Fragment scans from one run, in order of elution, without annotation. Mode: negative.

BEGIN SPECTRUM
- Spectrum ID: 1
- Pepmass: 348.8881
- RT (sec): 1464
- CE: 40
    Peak m/z     Relative
-------------------------
     68.2621          203
     77.4357          219
    157.1358          225
    185.9189          211
    219.8013         1000
END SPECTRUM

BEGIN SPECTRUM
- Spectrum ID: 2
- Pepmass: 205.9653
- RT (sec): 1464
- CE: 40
    Peak m/z     Relative
-------------------------
     56.9945          226
     58.0515          162
     60.0078          398
     73.0120          142
     79.0809          145
    179.9846          232
    205.9651         1000
END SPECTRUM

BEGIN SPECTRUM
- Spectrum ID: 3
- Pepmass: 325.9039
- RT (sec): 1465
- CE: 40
    Peak m/z     Relative
-------------------------
     66.3932          105
     72.5625          116
     78.9776          127
    100.5638          107
    103.6928          123
    111.7222          104
    117.1036          102
    157.2717          108
    186.7434          120
    216.4784         1000
END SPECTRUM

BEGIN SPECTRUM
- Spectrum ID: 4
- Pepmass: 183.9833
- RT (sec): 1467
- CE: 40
    Peak m/z     Relative
-------------------------
     56.5670          416
     60.0078         1000
END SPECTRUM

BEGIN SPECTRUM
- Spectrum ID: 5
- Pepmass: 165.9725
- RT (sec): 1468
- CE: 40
    Peak m/z     Relative
-------------------------
     55.9990          117
     60.0079         1000
     77.9776          137
     95.0584          128
    139.9937          166
END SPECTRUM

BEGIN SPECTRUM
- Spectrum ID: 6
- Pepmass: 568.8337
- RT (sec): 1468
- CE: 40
    Peak m/z     Relative
-------------------------
    133.8857         1000
    133.9300          812
    144.0440          839
    150.1736          921
    157.1302          997
END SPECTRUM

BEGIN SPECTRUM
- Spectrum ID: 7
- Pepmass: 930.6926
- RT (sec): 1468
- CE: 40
    Peak m/z     Relative
-------------------------
     64.9060           75
    215.1511          131
    215.1763         1000
    279.3365           99
    417.3045           98
    628.5744           92
END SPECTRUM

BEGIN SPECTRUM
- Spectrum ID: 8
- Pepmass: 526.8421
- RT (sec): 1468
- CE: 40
    Peak m/z     Relative
-------------------------
    133.0168           77
    215.1684         1000
    235.8053           88
    293.0038           78
    461.7795          101
    471.9308           89
END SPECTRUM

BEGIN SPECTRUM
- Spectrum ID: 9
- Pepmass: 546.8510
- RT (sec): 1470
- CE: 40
    Peak m/z     Relative
-------------------------
     56.9947          420
     85.9484          298
     94.0666          281
    157.1337          376
    226.2627          326
    279.3476          436
    285.9192          366
    400.8648         1000
    506.8310          969
END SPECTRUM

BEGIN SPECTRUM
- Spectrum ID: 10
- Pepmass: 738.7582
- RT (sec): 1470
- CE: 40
    Peak m/z     Relative
-------------------------
    216.0282         1000
    226.2588          105
    279.3493          137
    279.8582          100
    285.9137          104
    360.8522          106
    412.4971          109
    738.7564          124
END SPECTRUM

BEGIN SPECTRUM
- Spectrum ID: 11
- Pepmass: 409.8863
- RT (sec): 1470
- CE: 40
    Peak m/z     Relative
-------------------------
     68.4410          604
     79.4219          613
     88.3848          656
     92.3299          628
    100.5619          625
    108.6121          521
    137.2530          644
    149.5917          702
    158.1197          549
    172.3620          549
    279.3427         1000
    300.5135          607
    365.1906          581
END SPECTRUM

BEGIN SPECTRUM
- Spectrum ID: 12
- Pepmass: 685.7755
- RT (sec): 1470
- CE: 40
    Peak m/z     Relative
-------------------------
    102.9436          167
    133.8807          170
    217.2532         1000
    331.1942          185
    474.4072          184
    628.5581          262
    668.9071          179
END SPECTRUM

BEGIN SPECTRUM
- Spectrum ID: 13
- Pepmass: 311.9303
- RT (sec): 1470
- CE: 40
    Peak m/z     Relative
-------------------------
    157.1241          149
    166.0348          138
    217.2509         1000
    269.2215          146
END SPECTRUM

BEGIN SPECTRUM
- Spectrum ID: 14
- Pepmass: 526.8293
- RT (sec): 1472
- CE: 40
    Peak m/z     Relative
-------------------------
     95.9108           72
    215.2413         1000
    225.1765           98
    461.7985          112
    526.8307          180
END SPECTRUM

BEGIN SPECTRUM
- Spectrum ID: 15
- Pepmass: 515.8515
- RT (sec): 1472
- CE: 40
    Peak m/z     Relative
-------------------------
     78.2926          504
    100.6118          567
    130.5048          456
    135.6683          569
    279.3516          483
    303.5974         1000
    353.5211          594
END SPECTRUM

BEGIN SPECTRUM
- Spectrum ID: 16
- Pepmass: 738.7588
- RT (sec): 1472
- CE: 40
    Peak m/z     Relative
-------------------------
     93.1229           60
     98.8690           72
    202.1916           73
    215.2408         1000
    430.0032           73
    461.7860           95
    637.7935           87
END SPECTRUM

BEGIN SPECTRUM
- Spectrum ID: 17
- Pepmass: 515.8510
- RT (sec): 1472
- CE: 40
    Peak m/z     Relative
-------------------------
     77.9112          829
    133.8832          878
    226.2625          911
    248.2041         1000
    305.9202          882
END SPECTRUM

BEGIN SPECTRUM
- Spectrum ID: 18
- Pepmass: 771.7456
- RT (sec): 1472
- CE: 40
    Peak m/z     Relative
-------------------------
     85.0339          952
    118.9466          803
    157.1232          901
    163.8855          884
    226.2677         1000
    279.3298          941
    322.7668          861
    461.7711          917
    711.1392          956
END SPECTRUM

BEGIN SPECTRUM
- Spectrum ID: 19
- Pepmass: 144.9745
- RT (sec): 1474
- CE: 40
    Peak m/z     Relative
-------------------------
     63.1663          772
     70.8091          808
     88.3863          912
     98.0813         1000
END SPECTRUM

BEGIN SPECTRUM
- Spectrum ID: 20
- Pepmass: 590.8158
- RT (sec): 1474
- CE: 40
    Peak m/z     Relative
-------------------------
     75.8969          837
    120.1236          813
    139.1784          832
    229.8370          889
    239.9707          832
    279.3285         1000
    308.1801          781
    469.5293          847
    517.2703          840
    546.9393          869
END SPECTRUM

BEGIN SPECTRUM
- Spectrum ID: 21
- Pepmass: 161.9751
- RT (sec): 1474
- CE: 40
    Peak m/z     Relative
-------------------------
     56.9946         1000
     67.5804          104
     78.2947          111
    117.0872           92
    139.9935          196
END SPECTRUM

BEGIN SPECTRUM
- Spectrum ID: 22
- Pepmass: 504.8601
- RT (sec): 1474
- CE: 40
    Peak m/z     Relative
-------------------------
     51.2604           87
     72.5116           87
    115.4413           92
    142.0366           86
    215.2864         1000
    215.3123          245
    303.6451          184
    401.0835           94
    461.7862          114
END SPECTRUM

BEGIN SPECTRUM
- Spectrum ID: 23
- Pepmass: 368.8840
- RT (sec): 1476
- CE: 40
    Peak m/z     Relative
-------------------------
    104.0953          385
    219.0046         1000
    219.0302          629
    226.2589          305
    279.3316          410
    306.9325          331
    353.9092          334
END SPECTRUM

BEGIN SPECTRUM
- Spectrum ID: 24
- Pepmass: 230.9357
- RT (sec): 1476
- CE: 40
    Peak m/z     Relative
-------------------------
    137.0747          793
    157.1296          960
    188.9385          799
    190.9429         1000
END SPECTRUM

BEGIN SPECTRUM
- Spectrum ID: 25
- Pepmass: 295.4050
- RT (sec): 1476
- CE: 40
    Peak m/z     Relative
-------------------------
     69.0836          918
     94.7486         1000
END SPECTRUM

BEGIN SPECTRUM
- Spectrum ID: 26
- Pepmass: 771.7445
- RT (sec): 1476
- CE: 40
    Peak m/z     Relative
-------------------------
     50.0660          558
    157.1254          644
    279.3479          688
    298.0296          602
    367.4106          653
    406.7645          607
    578.5445          631
    628.4833         1000
    755.0735          647
END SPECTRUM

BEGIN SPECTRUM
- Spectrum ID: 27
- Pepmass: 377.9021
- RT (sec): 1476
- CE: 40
    Peak m/z     Relative
-------------------------
     70.8489          127
     74.5112          126
     90.6738          106
    157.1263          128
    199.0223          127
    216.3669         1000
    353.5488          172
END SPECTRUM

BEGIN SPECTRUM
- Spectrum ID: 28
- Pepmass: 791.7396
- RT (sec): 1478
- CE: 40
    Peak m/z     Relative
-------------------------
     65.0279          796
     65.0319          860
    123.1086          759
    133.8875         1000
    461.7640          835
    628.5314          864
    709.1678          790
END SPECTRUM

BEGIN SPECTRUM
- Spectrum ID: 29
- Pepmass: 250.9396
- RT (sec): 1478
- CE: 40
    Peak m/z     Relative
-------------------------
     61.0699          136
    157.1297          190
    187.0026          188
    215.1020         1000
    215.1287          934
END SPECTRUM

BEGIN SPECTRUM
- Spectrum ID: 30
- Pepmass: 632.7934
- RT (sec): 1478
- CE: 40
    Peak m/z     Relative
-------------------------
     62.0157          105
    106.8985          118
    214.9717         1000
    214.9985          574
    333.3782          107
    377.8299          135
    632.7891          180
END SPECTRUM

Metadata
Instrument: Thermo Q Exactive Orbitrap
Run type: medium control
Material: DMEM with 10% fetal bovine serum
Run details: group: DON; chromatography: HILIC; SeQuant ZIC-pHILIC 5um polymer, 150x2.1mm
Dataset: Identifying a tryptophan derivative in hydrogen peroxide-treated cell culture medium
